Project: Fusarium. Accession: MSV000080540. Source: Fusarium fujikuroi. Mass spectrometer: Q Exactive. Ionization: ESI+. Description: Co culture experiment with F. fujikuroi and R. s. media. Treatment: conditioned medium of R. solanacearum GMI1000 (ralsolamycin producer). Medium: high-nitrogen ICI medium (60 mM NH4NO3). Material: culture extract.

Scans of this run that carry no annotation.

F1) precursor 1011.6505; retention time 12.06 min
76.0403 = 5
158.0813 = 4
215.1797 = 5
304.1909 = 3
321.2575 = 9
339.2683 = 24
340.2715 = 5
355.2636 = 4
409.1824 = 11
410.1853 = 3
414.3003 = 100
415.3036 = 27
427.1934 = 6
445.2032 = 4

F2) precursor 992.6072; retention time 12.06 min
337.2524 = 4
355.2631 = 57
356.2665 = 15
373.2739 = 6
443.2792 = 10
444.2822 = 3
454.2923 = 27
455.2959 = 7
514.3140 = 100
515.3172 = 31
516.3205 = 3

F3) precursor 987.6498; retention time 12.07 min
321.2576 = 4
339.2681 = 11
355.2631 = 9
414.3002 = 100
415.3036 = 30
416.3070 = 3
474.3217 = 6

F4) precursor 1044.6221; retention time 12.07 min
245.1535 = 3
319.2423 = 4
337.2527 = 11
338.2560 = 3
353.2480 = 4
355.2632 = 100
356.2665 = 23
440.3157 = 3
443.2790 = 13
444.2827 = 4
566.3335 = 4

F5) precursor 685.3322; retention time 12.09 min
134.0969 = 100
135.1001 = 9
234.1488 = 13
262.1437 = 13
598.3344 = 9
599.3361 = 3

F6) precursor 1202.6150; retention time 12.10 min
119.0734 = 4
134.0970 = 100
135.1003 = 7
216.1385 = 9
244.1333 = 9
262.1438 = 16
395.2326 = 11

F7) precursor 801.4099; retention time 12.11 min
70.0661 = 8
134.0969 = 52
135.1003 = 4
170.0815 = 6
170.1177 = 9
180.1022 = 92
181.1057 = 9
198.1128 = 6
216.1387 = 7
234.1489 = 15
244.1332 = 100
245.1366 = 16
262.1111 = 13
262.1436 = 44
263.1470 = 8
280.1543 = 5
303.1707 = 6
331.1653 = 5
362.1971 = 9
441.2017 = 5
477.2592 = 6
720.3862 = 8

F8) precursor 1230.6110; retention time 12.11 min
119.0733 = 3
134.0970 = 100
135.1003 = 7
216.1387 = 9
244.1333 = 9
262.1438 = 15
395.2329 = 11

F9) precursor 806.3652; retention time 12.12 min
240.1359 = 14
581.2828 = 3
742.3670 = 100
743.3703 = 49
744.3746 = 8

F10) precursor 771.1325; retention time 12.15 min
134.0968 = 27
180.1024 = 4
234.1486 = 4
244.1334 = 24
245.1357 = 3
262.1440 = 9
362.1971 = 3
389.0631 = 56
390.0664 = 13
405.0580 = 100
406.0616 = 21
594.3393 = 6
708.3824 = 14

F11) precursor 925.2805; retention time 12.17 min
389.0630 = 19
390.0668 = 4
405.0574 = 3
435.2142 = 12
436.2191 = 3
454.2930 = 14
455.2935 = 4
471.1913 = 18
472.1943 = 6
473.1911 = 3
523.2308 = 11
559.2071 = 100
560.2104 = 30
561.2051 = 22

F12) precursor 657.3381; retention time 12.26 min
117.0551 = 4
134.0970 = 100
135.1003 = 10
234.1490 = 14
262.1439 = 13
337.2531 = 4
355.2635 = 6
499.3048 = 3
570.3348 = 4

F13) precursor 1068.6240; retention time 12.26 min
76.0403 = 8
135.1169 = 3
158.0814 = 7
161.1325 = 4
175.1485 = 4
180.1024 = 5
201.1639 = 8
215.1793 = 8
229.1586 = 4
229.1951 = 4
243.2110 = 3
244.1329 = 5
252.1592 = 3
278.1755 = 3
321.2579 = 14
339.2681 = 30
340.2739 = 6
353.2459 = 4
355.2634 = 4
395.2540 = 4
414.3004 = 100
415.3034 = 29

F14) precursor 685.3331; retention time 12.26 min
134.0970 = 100
135.1003 = 9
234.1490 = 13
262.1440 = 12
598.3354 = 6

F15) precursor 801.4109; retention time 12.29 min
70.0662 = 8
134.0968 = 51
135.1002 = 5
170.0814 = 6
170.1176 = 11
180.1022 = 94
181.1061 = 8
198.1126 = 5
216.1400 = 7
234.1489 = 16
244.1332 = 100
245.1367 = 16
262.1111 = 14
262.1437 = 44
263.1470 = 6
280.1546 = 5
303.1699 = 6
362.1977 = 10
441.2021 = 6
477.2589 = 6
720.3851 = 10
721.3823 = 6

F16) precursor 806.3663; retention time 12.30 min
134.0971 = 3
240.1358 = 13
581.2828 = 3
742.3670 = 100
743.3702 = 46
744.3751 = 8

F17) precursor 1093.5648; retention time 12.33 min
414.3022 = 3
454.2922 = 9
455.2963 = 6
467.2118 = 18
468.2191 = 49
469.2231 = 12
484.2336 = 4
485.2270 = 13
486.2300 = 100
487.2332 = 28
488.2270 = 6
504.2398 = 13
505.2444 = 4

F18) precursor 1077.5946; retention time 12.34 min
414.3022 = 3
454.2929 = 27
455.2972 = 4
470.2592 = 54
471.2622 = 15
488.2684 = 100
489.2715 = 26
506.2792 = 10
558.2818 = 12
559.2872 = 3

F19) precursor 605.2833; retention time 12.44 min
76.0403 = 6
115.0757 = 4
117.0551 = 4
135.0808 = 5
143.0702 = 4
146.1177 = 9
173.0966 = 8
183.0629 = 5
209.1149 = 4
209.1352 = 4
227.1440 = 5
319.2424 = 9
321.2582 = 4
337.2530 = 16
339.2675 = 7
344.1476 = 11
355.2636 = 6
414.3009 = 14
444.1994 = 100
445.2032 = 25
446.2070 = 3
482.3628 = 4

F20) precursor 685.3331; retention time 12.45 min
134.0969 = 100
135.1003 = 10
234.1490 = 14
262.1438 = 13
598.3343 = 4

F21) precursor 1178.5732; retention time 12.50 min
134.0971 = 100
135.1002 = 7
216.1385 = 8
244.1331 = 8
262.1437 = 14
395.2327 = 11

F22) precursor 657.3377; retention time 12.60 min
134.0969 = 100
135.1005 = 9
234.1489 = 12
262.1440 = 13
337.2524 = 4
355.2630 = 6
567.2941 = 3
570.3396 = 12
571.3397 = 4

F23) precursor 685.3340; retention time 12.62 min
134.0970 = 100
135.1002 = 10
234.1490 = 14
262.1438 = 12

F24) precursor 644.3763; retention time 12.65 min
143.0707 = 3
467.3122 = 5
468.2203 = 3
469.2912 = 10
470.2910 = 3
555.3467 = 4
556.3611 = 100
557.3024 = 18
557.3655 = 32
558.3120 = 7
558.3744 = 4

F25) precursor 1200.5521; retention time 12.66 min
266.1168 = 2
302.1374 = 5
563.2715 = 5
647.2416 = 2
724.3548 = 2
760.3213 = 15
761.3253 = 6
762.3231 = 3
778.3354 = 2
824.4061 = 4
908.3731 = 9
909.3770 = 5
937.4005 = 2
939.4161 = 3
1007.4438 = 5
1008.4368 = 3
1021.4536 = 4
1022.4590 = 3
1039.4703 = 11
1040.4698 = 8
1041.4712 = 2
1200.5531 = 100

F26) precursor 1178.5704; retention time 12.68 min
119.0735 = 3
134.0973 = 100
135.1003 = 7
216.1386 = 9
244.1332 = 8
262.1439 = 15
395.2330 = 11

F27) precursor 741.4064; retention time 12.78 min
74.0610 = 4
134.0969 = 100
135.1003 = 8
180.1028 = 4
216.1386 = 7
234.1489 = 20
235.1514 = 3
244.1334 = 40
245.1366 = 5
262.1442 = 37
263.1472 = 7
337.2521 = 5
363.1913 = 17
524.3374 = 4
566.3408 = 6
594.3439 = 4
624.3271 = 7
654.3622 = 9

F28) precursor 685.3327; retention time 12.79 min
73.0657 = 4
134.0969 = 100
135.0809 = 3
135.1003 = 10
234.1489 = 14
262.1441 = 11
337.2526 = 3
508.3400 = 10
509.3435 = 5
511.3027 = 10
596.3570 = 4
598.3347 = 33
599.3334 = 10

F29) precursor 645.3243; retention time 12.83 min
100.1131 = 4
135.0815 = 3
143.0708 = 4
173.0957 = 4
213.1292 = 3
227.0842 = 4
396.2886 = 4
413.2664 = 8
467.3125 = 6
469.2924 = 25
470.2962 = 8
484.3037 = 3
540.3619 = 4
556.3612 = 8
557.3076 = 100
558.3112 = 37
559.3149 = 5
645.3340 = 6

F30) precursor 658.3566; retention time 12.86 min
134.0968 = 5
337.2523 = 4
355.2627 = 4
454.2941 = 4
542.3453 = 51
543.3486 = 16
570.3401 = 100
571.3434 = 37
572.3438 = 7
598.3353 = 6
658.3578 = 6
